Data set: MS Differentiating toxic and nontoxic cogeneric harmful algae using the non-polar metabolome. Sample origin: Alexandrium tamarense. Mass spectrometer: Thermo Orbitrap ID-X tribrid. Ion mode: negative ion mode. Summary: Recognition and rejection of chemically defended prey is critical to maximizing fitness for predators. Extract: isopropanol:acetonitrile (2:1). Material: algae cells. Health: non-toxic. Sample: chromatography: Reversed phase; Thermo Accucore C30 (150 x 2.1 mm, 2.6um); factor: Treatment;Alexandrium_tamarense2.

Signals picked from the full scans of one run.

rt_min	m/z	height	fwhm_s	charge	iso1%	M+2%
4.73	1096.882	1.4e5	3	-	-	-
4.73	871.609	1.4e5	5	1	63	-
4.73	800.544	1.0e5	3	-	-	-
4.73	481.013	1.0e5	7	-	-	-
4.74	704.547	2.7e5	5	1	57	-
4.74	829.522	2.2e5	6	1	67	-
4.74	1365.058	2.2e5	3	1	73	-
4.74	173.435	1.7e5	6	-	-	-
4.75	646.472	3.5e5	4	1	32	-
4.75	937.611	2.7e5	5	1	35	-
4.75	514.460	1.8e5	7	-	-	-
4.75	1173.911	1.3e5	3	1	73	-
4.77	565.456	2.8e5	5	1	37	-
4.77	745.526	1.5e5	6	1	56	-
4.77	726.495	1.1e5	6	-	-	-
4.78	489.438	2.8e5	6	1	37	-
4.78	170.833	1.4e5	9	-	-	-
4.78	949.620	1.1e5	5	1	77	-
4.79	654.531	4.2e5	5	1	46	-
4.79	1007.612	3.4e5	7	1	56	24
4.79	963.627	2.5e5	4	1	61	23
4.79	823.482	2.0e5	6	1	68	-
4.79	1085.945	1.9e5	4	1	55	-
4.79	789.529	1.9e5	4	1	57	50
4.79	1325.974	1.6e5	5	1	97	-
4.79	829.578	1.1e5	6	-	-	-
4.79	1374.012	1.0e5	4	1	95	-
4.80	752.516	6.5e5	6	-	-	-
4.80	855.537	4.1e5	6	1	60	-
4.80	867.545	3.1e5	5	1	49	-
4.80	686.477	2.8e5	4	1	40	29
4.80	488.444	2.5e5	6	-	-	-
4.80	1249.942	1.9e5	7	1	95	-
4.80	923.525	1.5e5	4	1	51	-
4.80	1010.695	1.0e5	4	1	65	-
4.80	649.614	1.0e5	7	1	44	-
4.80	917.544	1.0e5	5	-	-	-
4.81	745.468	3.3e5	5	1	45	-
4.81	633.473	3.0e5	6	1	44	-
4.81	769.547	2.2e5	8	1	47	-
4.81	529.427	1.1e5	4	-	-	-
4.81	672.488	1.0e5	4	-	-	-
4.81	684.524	3.9e5	9	1	50	-
4.81	1124.661	2.8e5	6	1	71	37
4.81	627.465	2.6e5	6	1	44	-
4.81	853.620	2.5e5	4	1	54	-
4.81	821.499	1.5e5	4	-	-	-
4.82	975.956	5.9e5	3	1	64	18
4.82	941.615	2.0e5	7	1	50	-
4.82	830.592	1.9e5	6	1	63	-
4.82	797.521	1.5e5	3	-	-	-
4.82	841.657	1.5e5	8	1	74	-
4.83	842.555	3.2e5	4	1	53	-
4.83	979.667	3.1e5	5	1	90	30
4.83	581.457	2.7e5	4	1	22	-
4.83	637.461	2.2e5	5	-	-	-
4.83	513.457	1.9e5	4	-	-	-
4.83	1111.961	1.6e5	3	1	77	38
4.83	779.547	1.5e5	5	1	54	-
4.83	567.510	1.2e5	5	1	55	-
4.83	781.563	1.1e5	6	-	-	-
4.83	1063.466	1.1e5	4	-	-	-
4.83	998.514	1.1e5	5	1	88	-
4.84	659.489	6.1e5	4	1	50	-
4.84	844.571	4.9e5	5	1	49	16
4.84	689.500	4.6e5	6	1	54	-
4.84	791.652	4.3e5	6	1	71	20
4.84	649.460	1.9e5	4	1	55	35
4.84	1275.959	1.8e5	3	1	109	-
4.84	820.317	1.6e5	4	-	-	-
4.84	889.533	1.4e5	4	1	40	-
4.84	661.614	1.4e5	6	1	46	-
4.84	555.441	1.3e5	5	-	-	-
4.84	173.436	1.2e5	11	-	-	-
4.84	663.630	1.2e5	6	-	-	-
4.85	872.626	1.3e5	9	1	76	-
4.85	591.471	1.1e5	3	-	-	-
4.85	1065.464	1.1e5	5	1	64	-
4.86	729.531	5.4e5	4	1	47	16
4.86	621.582	4.6e5	5	1	48	-
4.86	771.484	3.8e5	4	1	44	-
4.86	1301.974	2.3e5	3	1	75	46
4.86	773.467	1.5e5	5	1	54	-
4.87	677.515	4.4e5	4	1	53	-
4.87	845.688	1.9e5	5	1	60	-
4.88	248.961	2.5e5	9	-	-	-
4.88	773.557	2.3e5	10	1	49	-
4.88	785.536	2.0e5	4	1	54	-
4.88	949.572	1.3e5	6	1	60	-
4.88	971.569	1.1e5	6	1	73	-
4.89	825.566	4.0e5	5	1	44	36
4.89	829.544	2.3e5	4	1	45	-
4.89	989.469	1.7e5	6	1	59	39
4.89	775.508	1.3e5	5	1	65	-
4.92	606.510	2.0e5	5	1	38	-
4.92	192.989	1.3e5	26	-	-	-
4.92	212.911	1.0e5	11	-	-	-
4.92	692.508	1.0e5	4	1	45	-
4.93	750.529	4.8e5	4	1	37	-
4.93	1013.550	2.4e5	6	1	66	-
4.93	856.571	1.3e5	8	-	-	-
4.93	1107.703	2.1e5	7	1	70	-
4.93	967.508	1.5e5	4	1	63	-
4.93	614.492	1.4e5	4	-	-	-
4.93	967.631	1.1e5	14	-	-	-
4.94	991.631	5.2e5	14	1	64	24
4.94	810.276	4.9e5	5	1	36	-
4.94	624.520	4.6e5	4	1	42	-
4.94	156.981	1.5e5	6	-	-	-
4.95	159.975	3.0e5	8	-	-	-
4.95	627.464	2.3e5	7	1	54	-
4.95	721.468	2.1e5	5	1	45	-
4.95	960.679	1.2e5	4	1	56	-
4.95	715.496	1.0e5	5	-	-	-
4.96	609.473	1.8e5	3	1	45	-
4.96	1201.942	1.8e5	3	1	94	34
4.96	829.522	1.7e5	4	1	52	-
4.96	868.571	1.1e5	4	-	-	-
4.97	870.548	1.5e5	6	-	-	-
4.97	983.539	1.2e5	5	1	94	-
4.98	709.505	3.1e5	7	1	49	13
4.98	830.636	1.4e5	6	1	56	-
4.99	791.652	1.8e5	6	-	-	-
4.99	341.004	1.5e5	30	-	-	-
4.99	1011.571	1.2e5	4	1	65	-
5.00	699.476	3.5e5	5	1	49	39
5.00	703.563	1.9e5	4	1	37	-
5.00	683.489	1.7e5	7	1	49	-
5.00	673.460	1.5e5	5	1	59	35
5.00	654.531	1.1e5	5	1	41	-
5.00	843.672	1.1e5	7	1	66	-
5.00	1576.107	1.0e5	3	1	78	62
5.01	923.525	2.0e5	6	1	59	-
5.01	823.482	1.6e5	5	1	53	-
5.01	487.020	1.2e5	50	-	-	-
5.01	168.836	1.1e5	7	-	-	-
5.02	629.499	1.1e5	6	-	-	-
5.03	674.536	1.3e5	6	-	-	-
5.03	799.558	1.3e5	4	1	48	-
5.03	469.030	1.3e5	33	-	-	-
5.04	955.667	5.0e5	4	1	59	18
5.04	752.516	2.6e5	4	-	-	-
5.04	726.500	2.0e5	7	-	-	-
5.04	621.582	1.6e5	13	-	-	-
5.04	523.474	1.1e5	7	-	-	-
5.05	739.515	3.3e5	11	1	51	18
5.06	988.710	2.6e5	7	1	61	-
5.06	814.561	2.4e5	5	1	50	-
5.06	1149.365	1.2e5	3	1	43	-
5.06	795.484	1.1e5	5	1	51	-
5.06	591.572	2.8e5	11	-	-	-
5.06	1013.550	1.6e5	4	1	69	-
5.06	879.636	1.2e5	4	1	61	-
5.06	204.989	1.1e5	34	-	-	-
5.06	226.995	1.0e5	14	-	-	-
5.07	706.563	3.0e5	5	1	47	-
5.07	999.534	2.8e5	7	1	71	-
5.07	681.531	1.4e5	4	1	57	-
5.07	765.531	1.3e5	10	-	-	-
5.08	659.489	5.8e5	4	-	-	-
5.08	655.515	5.6e5	4	1	33	-
5.08	248.961	3.3e5	9	-	-	-
5.08	1301.974	2.6e5	4	1	95	48
5.08	635.598	1.5e5	6	1	40	-
5.08	997.519	1.3e5	4	1	69	-
5.09	771.484	6.3e5	6	1	43	12
5.09	993.647	4.4e5	14	1	73	24
5.09	677.584	1.7e5	4	-	-	-
5.09	770.487	1.6e5	5	-	-	-
5.09	943.631	1.4e5	7	1	71	-
5.09	757.562	1.3e5	6	1	61	-
5.09	773.467	1.3e5	6	-	-	-
5.10	972.715	1.3e5	8	-	-	-
5.10	605.587	1.1e5	5	-	-	-
5.10	592.575	1.1e5	18	2	94	-
5.11	801.565	6.4e5	5	1	46	11
5.11	716.524	1.8e5	7	-	-	-
5.11	818.592	1.8e5	5	1	64	-
5.11	698.540	1.6e5	5	-	-	-
5.11	753.531	1.2e5	3	1	41	65
5.11	337.029	1.1e5	27	-	-	-
5.11	239.060	1.1e5	5	-	-	-
5.11	651.520	1.0e5	5	-	-	-
5.13	639.484	2.8e5	5	1	52	-
5.13	981.524	2.6e5	4	1	75	20
5.13	368.999	1.0e5	19	-	-	-
5.14	728.516	2.9e5	4	-	-	-
5.14	789.625	2.9e5	6	1	44	-
5.14	844.607	2.6e5	6	1	43	-
5.14	685.505	1.5e5	6	-	-	-
5.15	779.652	4.5e5	4	1	55	16
5.15	797.499	1.6e5	5	1	58	-
5.16	345.104	2.5e5	24	-	-	-
5.16	391.001	1.5e5	30	-	-	-
5.16	719.656	1.1e5	16	-	-	-
5.17	728.475	1.5e5	4	1	38	-
5.18	299.099	4.3e5	41	-	-	-
5.18	774.465	2.2e5	5	1	42	-
5.18	1080.698	1.9e5	4	1	64	26
5.18	405.017	1.5e5	10	-	-	-
5.18	323.013	1.4e5	26	-	-	-
5.18	759.551	1.3e5	5	-	-	-
5.18	811.552	1.3e5	6	1	64	-
5.18	276.992	1.0e5	29	-	-	-
5.18	805.668	5.1e5	5	1	52	14
5.18	855.559	1.4e5	4	1	59	-
5.18	455.014	1.2e5	27	-	-	-
5.18	358.994	1.0e5	14	-	-	-
5.18	695.455	1.0e5	6	-	-	-
5.18	1067.628	1.0e5	6	-	-	-
5.19	653.480	6.0e5	5	1	36	9
5.19	721.468	1.7e5	3	-	-	-
5.19	259.002	1.4e5	27	-	-	-
5.19	387.026	1.2e5	14	-	-	-
5.20	1227.670	5.9e5	5	1	75	31
5.20	627.465	4.3e5	4	1	32	-
5.20	652.484	1.3e5	5	-	-	-
5.20	710.519	1.2e5	3	1	54	-
5.21	613.331	1.9e5	4	2	67	-
5.21	753.555	1.8e5	3	1	45	-
5.21	649.513	1.5e5	5	1	46	-
5.21	831.572	1.0e5	3	-	-	-
5.22	785.566	6.3e5	4	1	48	15
5.22	686.503	2.8e5	6	1	49	-
5.22	853.554	2.2e5	4	1	45	-
5.22	695.503	1.7e5	4	1	44	-
5.23	584.525	3.9e5	5	1	40	-
5.23	749.534	3.4e5	4	1	53	-
5.23	873.625	1.8e5	3	1	70	-
5.23	699.568	1.6e5	3	1	38	-
5.23	1018.661	1.2e5	3	1	73	-
5.23	511.485	1.2e5	5	-	-	-
5.24	800.553	2.4e5	4	-	-	-
5.24	844.571	2.1e5	4	1	55	-
5.24	1252.977	2.0e5	4	-	-	-
5.24	571.497	1.9e5	3	-	-	-
5.24	638.536	1.8e5	3	-	-	-
5.24	989.673	1.2e5	4	1	64	-
5.24	731.594	1.1e5	4	1	60	-
5.24	963.657	1.1e5	4	-	-	-
5.25	1093.477	2.6e5	3	1	61	96
5.25	625.460	2.4e5	4	1	55	-
5.25	828.585	1.8e5	4	1	75	-
5.25	843.537	1.3e5	4	-	-	-
5.25	662.536	1.1e5	4	-	-	-
5.25	1278.976	1.0e5	3	-	-	-
5.26	1279.973	3.6e5	5	1	82	43
5.26	1225.981	2.5e5	3	1	87	38
5.27	658.518	4.7e5	4	-	-	-
5.27	855.636	4.3e5	4	1	50	-
5.27	764.581	2.1e5	5	1	45	-
5.27	622.541	1.9e5	4	1	52	-
5.27	746.487	1.8e5	7	-	-	-
5.27	706.563	1.8e5	3	-	-	-
5.27	255.233	1.6e5	6	-	-	-
5.27	580.494	1.5e5	3	-	-	-
5.27	1010.496	1.4e5	6	-	-	-
5.27	660.515	1.4e5	5	-	-	-
5.27	773.557	1.2e5	4	1	54	-
5.27	653.500	1.1e5	3	-	-	-
5.27	727.494	1.1e5	7	-	-	-
5.27	965.672	1.0e5	6	1	55	-
5.28	782.525	6.0e5	6	1	51	16
5.28	736.535	5.1e5	4	1	66	-
5.28	858.548	2.0e5	6	-	-	-
5.28	1490.057	2.0e5	4	1	107	69
5.28	984.542	1.6e5	4	-	-	-
5.28	923.642	1.5e5	4	1	50	-
5.29	173.435	2.1e5	13	-	-	-
5.29	1685.087	2.0e5	2	1	59	-
5.29	951.514	1.9e5	6	1	84	-
5.29	685.537	1.5e5	5	-	-	-
5.29	1626.110	1.3e5	6	1	130	109
5.29	749.467	1.1e5	6	-	-	-
5.30	1542.024	3.4e5	3	1	48	-
5.30	628.552	2.2e5	4	1	37	-
5.30	659.522	2.0e5	4	-	-	-
5.30	997.519	1.5e5	7	-	-	-
5.30	961.962	1.3e5	6	-	-	-
5.30	945.203	1.2e5	4	-	-	-
5.30	1684.080	1.0e5	4	-	-	-
5.30	173.436	2.9e5	9	-	-	-
5.30	1699.093	1.9e5	4	1	155	102
5.30	793.474	1.1e5	4	-	-	-
5.31	1836.061	2.2e5	3	1	118	-
5.31	170.833	1.7e5	6	-	-	-
5.31	1041.509	1.5e5	5	1	62	-
5.31	168.836	1.5e5	3	-	-	-
5.31	1878.053	1.3e5	2	1	106	-
5.31	1011.496	1.0e5	7	-	-	-
5.32	1570.037	5.4e5	4	1	133	90
5.32	1725.109	5.1e5	4	1	114	84
5.32	1382.771	2.1e5	4	1	71	-
5.32	998.520	1.3e5	9	-	-	-
5.33	801.565	3.2e5	4	-	-	-
5.33	704.515	2.4e5	3	-	-	-
5.33	773.500	1.7e5	4	-	-	-
5.33	1132.825	1.6e5	6	1	84	54
5.34	705.512	6.5e5	4	1	42	14
5.34	1696.085	1.9e5	3	1	111	90
5.34	1089.504	1.6e5	6	1	74	-
5.34	1069.667	1.0e5	3	1	96	-
5.35	884.564	3.7e5	5	1	48	-
5.35	1517.058	1.8e5	3	1	131	-
5.35	844.608	1.5e5	4	1	56	-
5.36	1479.042	2.8e5	3	1	101	56
5.36	664.309	1.6e5	5	-	-	-
5.36	1027.493	1.3e5	6	-	-	-
5.36	687.614	1.1e5	4	-	-	-
5.36	965.673	1.1e5	16	-	-	-
5.37	676.513	2.1e5	3	1	69	-
5.37	722.503	1.9e5	3	-	-	-
5.37	560.481	1.7e5	4	-	-	-
5.37	598.497	1.4e5	5	-	-	-
5.37	759.615	1.3e5	4	-	-	-
5.37	994.634	1.2e5	4	1	62	-
5.37	1046.535	1.1e5	3	-	-	-
5.37	789.625	1.0e5	12	-	-	-
5.38	775.558	4.0e5	5	1	61	-
5.38	787.552	3.7e5	3	1	63	-
5.38	1380.005	2.4e5	4	1	83	58
5.38	796.503	2.2e5	4	-	-	-
5.38	831.559	1.7e5	3	1	44	-
5.38	1059.715	1.4e5	8	1	66	-
5.38	684.487	1.2e5	4	-	-	-
5.38	967.508	1.1e5	3	-	-	-
5.38	988.710	1.1e5	6	1	73	-
5.38	879.636	1.0e5	5	-	-	-
5.39	1354.005	3.8e5	5	1	98	46
5.39	667.515	1.8e5	4	1	60	-
5.39	779.725	1.5e5	7	-	-	-
5.39	969.646	1.2e5	7	-	-	-
5.39	880.640	1.1e5	5	-	-	-
5.40	799.483	4.6e5	7	1	57	23
5.40	691.515	2.2e5	7	1	45	-
5.40	694.524	1.9e5	3	-	-	-
5.40	947.678	1.5e5	7	1	65	-
5.40	527.433	1.4e5	4	-	-	-
5.40	616.507	1.2e5	4	-	-	-
5.41	1121.934	4.3e5	4	1	62	34
5.41	991.506	3.4e5	7	1	79	31
5.41	255.233	3.4e5	4	1	22	-
5.41	1019.663	2.2e5	12	-	-	-
5.41	580.530	1.1e5	3	-	-	-
5.41	945.648	1.1e5	9	-	-	-
5.41	929.493	1.0e5	5	-	-	-
5.42	1037.512	3.8e5	6	1	83	25
5.42	1895.053	2.0e5	3	1	61	-
5.42	1405.952	1.6e5	3	1	68	-
5.42	1275.889	1.5e5	4	1	117	57
5.42	959.684	1.3e5	3	1	41	-
5.42	156.981	1.3e5	8	-	-	-
5.42	923.519	1.1e5	2	1	71	-
5.42	1609.050	1.1e5	5	-	-	-
5.42	172.830	1.1e5	6	-	-	-
5.42	791.545	3.4e5	5	1	47	26
5.42	507.443	3.0e5	3	-	-	-
5.42	959.496	2.0e5	5	1	86	25
5.42	917.485	1.3e5	3	1	44	45
5.43	869.561	3.7e5	7	1	64	20
5.43	1007.865	3.6e5	4	1	62	27
5.43	170.833	1.9e5	4	-	-	-
5.43	1020.666	1.5e5	12	1	67	-
5.43	1147.950	1.3e5	4	1	106	-
5.43	453.395	1.2e5	5	-	-	-
5.43	693.531	1.0e5	6	-	-	-
5.44	1352.028	4.6e5	5	1	91	64
5.44	1157.752	1.3e5	7	-	-	-
5.45	691.599	5.2e5	6	1	47	13
5.45	952.548	3.9e5	12	1	70	15
5.45	913.534	3.8e5	5	1	67	26
5.45	594.510	1.2e5	4	-	-	-
5.46	467.284	4.7e5	6	1	34	-
5.46	1305.900	2.3e5	4	1	82	50
5.46	1363.942	1.8e5	4	1	96	55
5.46	992.692	1.4e5	9	-	-	-
5.46	735.589	1.4e5	3	-	-	-
5.47	1033.881	4.9e5	5	1	70	29
5.47	367.358	4.9e5	6	1	27	-
5.47	995.662	2.5e5	11	1	90	26
5.47	986.540	2.2e5	6	-	-	-
5.47	858.595	2.0e5	6	1	45	-
5.47	1163.381	1.3e5	5	1	63	-
5.48	1378.044	6.2e5	4	1	80	39
5.48	825.498	4.9e5	7	1	43	17
5.48	717.615	3.3e5	5	1	44	-
5.48	1635.070	1.8e5	5	-	-	-
5.48	1380.021	1.8e5	6	1	109	47
5.48	844.571	1.8e5	6	1	60	-
5.48	1082.773	1.3e5	4	1	52	-
5.48	1765.952	1.1e5	5	-	-	-
5.48	943.632	1.0e5	11	-	-	-
5.49	1009.699	1.6e5	8	-	-	-
5.49	1504.092	1.3e5	4	1	84	-
5.49	1634.068	1.1e5	5	-	-	-
5.50	1273.874	2.0e5	4	1	102	-
5.50	858.623	1.6e5	3	-	-	-
5.50	989.673	1.4e5	11	1	56	-
5.50	887.626	1.3e5	5	-	-	-
5.50	592.449	1.0e5	5	-	-	-
